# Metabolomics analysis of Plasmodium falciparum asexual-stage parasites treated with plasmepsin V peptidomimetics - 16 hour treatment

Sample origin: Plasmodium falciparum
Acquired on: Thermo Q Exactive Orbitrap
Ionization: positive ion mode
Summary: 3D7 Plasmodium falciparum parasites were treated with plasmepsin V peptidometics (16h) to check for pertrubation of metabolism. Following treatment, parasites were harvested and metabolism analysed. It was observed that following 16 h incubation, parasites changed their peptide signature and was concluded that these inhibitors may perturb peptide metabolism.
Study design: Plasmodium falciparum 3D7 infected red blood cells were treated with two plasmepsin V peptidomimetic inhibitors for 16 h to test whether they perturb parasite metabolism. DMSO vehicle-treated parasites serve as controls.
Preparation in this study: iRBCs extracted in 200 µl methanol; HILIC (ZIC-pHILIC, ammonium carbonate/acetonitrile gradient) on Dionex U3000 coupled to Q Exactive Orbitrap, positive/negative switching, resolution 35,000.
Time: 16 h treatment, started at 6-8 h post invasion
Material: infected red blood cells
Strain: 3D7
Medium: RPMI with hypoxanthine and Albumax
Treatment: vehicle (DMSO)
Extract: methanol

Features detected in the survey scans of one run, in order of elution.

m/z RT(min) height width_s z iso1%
173.081 28.69 4.4e4 9 - -
227.144 28.69 3.5e4 20 - -
135.101 28.69 3.4e4 14 - -
832.310 28.69 3.4e4 8 - -
156.081 28.74 4.0e4 11 - -
148.039 28.76 4.9e4 13 - -
813.681 28.76 3.8e4 36 - -
219.008 28.76 3.6e4 10 - -
138.055 28.76 3.3e4 16 - -
233.914 28.77 3.5e4 22 - -
748.327 28.79 3.7e4 5 - -
454.848 28.79 3.6e4 5 - -
486.835 28.82 8.7e4 55 - -
675.337 28.82 4.0e4 5 - -
227.138 28.86 5.2e4 14 - -
227.219 28.87 4.7e4 19 - -
801.311 28.87 3.4e4 12 - -
132.964 28.90 4.8e4 16 - -
130.966 28.92 9.7e4 43 - -
340.328 28.94 6.1e4 40 2 32
340.293 28.97 4.0e4 12 - -
539.846 29.02 3.5e4 5 - -
843.300 29.07 3.6e4 20 - -
224.128 29.07 3.4e4 19 - -
466.844 29.08 3.7e4 15 - -
581.836 29.08 3.6e4 6 - -
517.865 29.13 3.7e4 12 - -
340.191 29.17 4.1e4 11 - -
340.315 29.17 3.4e4 30 - -
227.213 29.20 5.4e4 19 - -
227.130 29.20 4.4e4 13 - -
227.144 29.20 3.7e4 24 - -
706.338 29.26 3.7e4 15 - -
885.794 29.26 3.7e4 17 - -
1178.726 29.33 3.8e4 18 - -
717.329 29.35 3.5e4 12 - -
664.346 29.36 3.8e4 8 - -
317.172 29.36 3.6e4 19 - -
342.265 29.38 3.7e4 21 - -
539.847 29.41 3.5e4 7 - -
495.882 29.44 7.8e4 8 - -
1021.755 29.44 4.4e4 14 - -
239.127 29.44 3.7e4 13 - -
224.128 29.46 4.2e4 4 - -
183.065 29.46 4.2e4 4 - -
581.837 29.46 3.7e4 12 - -
787.666 29.46 3.5e4 9 - -
675.338 29.48 3.9e4 7 - -
969.773 29.48 3.3e4 19 - -
227.130 29.49 3.5e4 12 - -
225.196 29.51 8.4e4 46 - -
435.854 29.51 3.5e4 12 - -
227.139 29.57 4.5e4 16 - -
340.340 29.57 4.4e4 14 - -
453.239 29.57 3.9e4 5 - -
698.789 29.57 3.6e4 21 - -
464.333 29.57 3.6e4 7 - -
227.218 29.59 4.0e4 5 - -
159.117 29.59 3.3e4 14 - -
1011.764 29.69 3.8e4 13 - -
816.702 29.75 5.1e4 95 1 26
464.334 29.80 4.2e4 7 - -
1032.749 29.80 3.3e4 10 - -
453.395 29.82 4.1e4 13 - -
475.873 29.84 4.4e4 10 - -
592.833 29.85 4.9e4 20 - -
340.190 29.85 4.5e4 5 - -
1116.732 29.92 3.8e4 13 - -
100.112 29.97 9.1e4 14 - -
633.847 30.03 3.5e4 11 - -
622.356 30.05 4.2e4 11 2 38
495.882 30.07 7.0e4 16 - -
294.206 30.07 3.8e4 7 - -
885.794 30.10 4.1e4 10 - -
340.327 30.11 5.6e4 10 - -
227.213 30.11 4.3e4 10 - -
227.151 30.11 4.2e4 19 - -
453.448 30.11 3.6e4 21 - -
592.800 30.15 7.3e4 34 - -
435.855 30.15 4.1e4 17 - -
340.293 30.15 4.0e4 13 - -
916.293 30.15 3.6e4 13 - -
1125.746 30.15 3.5e4 10 - -
864.785 30.18 4.5e4 45 - -
885.292 30.18 3.6e4 31 - -
843.801 30.20 3.7e4 29 - -
698.793 30.21 4.1e4 15 - -
1200.714 30.21 3.4e4 17 - -
413.288 30.24 3.5e4 19 - -
1011.765 30.33 4.8e4 5 - -
927.285 30.34 5.3e4 13 - -
340.192 30.36 3.9e4 9 - -
801.310 30.38 4.6e4 44 - -
698.789 30.41 3.7e4 8 - -
453.892 30.42 4.2e4 17 - -
528.855 30.42 3.7e4 6 - -
948.765 30.46 4.1e4 8 - -
1158.717 30.46 4.1e4 21 - -
717.329 30.46 4.1e4 22 - -
602.348 30.46 3.6e4 6 - -
832.310 30.47 3.8e4 12 - -
636.792 30.49 4.5e4 21 - -
227.218 30.50 5.0e4 9 - -
499.826 30.52 3.6e4 11 - -
633.849 30.54 4.0e4 13 - -
1262.711 30.54 3.9e4 18 - -
340.192 30.57 4.6e4 10 - -
340.327 30.59 5.5e4 7 2 44
199.131 30.59 3.9e4 17 - -
227.212 30.59 3.8e4 22 - -
1011.765 30.60 3.8e4 11 - -
183.101 30.60 3.4e4 5 - -
748.329 30.65 4.8e4 12 - -
475.873 30.65 4.6e4 13 - -
294.206 30.65 4.3e4 8 - -
198.128 30.67 1.6e5 36 - -
874.301 30.67 3.9e4 13 - -
453.222 30.68 3.8e4 4 - -
340.315 30.68 3.6e4 25 - -
452.359 30.68 3.3e4 6 - -
217.180 30.75 3.6e4 17 - -
453.409 30.78 5.9e4 80 - -
528.855 30.78 3.9e4 20 - -
633.347 30.78 3.7e4 5 - -
717.330 30.85 3.9e4 9 - -
1242.701 30.85 3.7e4 9 - -
227.151 30.86 4.6e4 30 - -
340.177 30.91 4.0e4 10 - -
928.754 30.93 3.9e4 8 - -
230.247 30.94 3.7e4 10 - -
1189.722 30.96 6.1e4 10 - -
340.315 31.03 4.1e4 10 - -
340.192 31.03 4.0e4 17 - -
843.301 31.04 5.3e4 21 - -
497.856 31.04 4.6e4 5 - -
444.874 31.06 3.6e4 13 - -
644.339 31.07 4.2e4 11 - -
832.310 31.09 4.5e4 13 - -
249.205 31.09 4.5e4 18 - -
927.783 31.12 4.2e4 19 - -
916.792 31.12 3.6e4 6 - -
675.838 31.12 3.5e4 10 - -
360.892 31.12 3.4e4 15 - -
466.842 31.14 6.6e4 31 - -
343.305 31.15 6.5e4 35 - -
497.855 31.15 3.5e4 5 - -
717.330 31.17 4.4e4 5 - -
528.855 31.17 3.9e4 32 - -
958.284 31.17 3.5e4 23 - -
227.151 31.24 4.0e4 6 - -
969.274 31.24 3.4e4 17 - -
696.818 31.25 5.3e4 11 - -
1032.749 31.27 4.2e4 19 - -
748.327 31.27 4.0e4 4 - -
665.817 31.27 3.7e4 13 - -
759.319 31.30 5.7e4 11 - -
413.288 31.32 4.5e4 33 - -
833.782 31.35 4.0e4 24 - -
340.717 31.38 4.2e4 9 - -
499.827 31.41 4.3e4 6 - -
227.212 31.41 3.4e4 15 - -
340.189 31.43 5.0e4 19 - -
340.179 31.53 5.3e4 14 - -
227.131 31.53 4.0e4 16 - -
269.194 31.56 3.7e4 7 - -
927.783 31.58 3.9e4 16 - -
1158.720 31.66 4.3e4 19 - -
1000.274 31.66 3.5e4 13 - -
342.266 31.67 4.0e4 6 - -
874.302 31.67 3.9e4 19 - -
749.799 31.67 3.5e4 7 - -
539.847 31.72 4.6e4 35 - -
362.742 31.76 4.6e4 8 - -
1004.094 31.76 3.9e4 3 - -
706.338 31.77 4.7e4 10 - -
340.189 31.80 7.5e4 11 - -
340.293 31.80 4.1e4 9 - -
1221.723 31.92 3.3e4 16 - -
340.178 31.93 5.7e4 18 - -
1158.721 31.93 5.6e4 4 - -
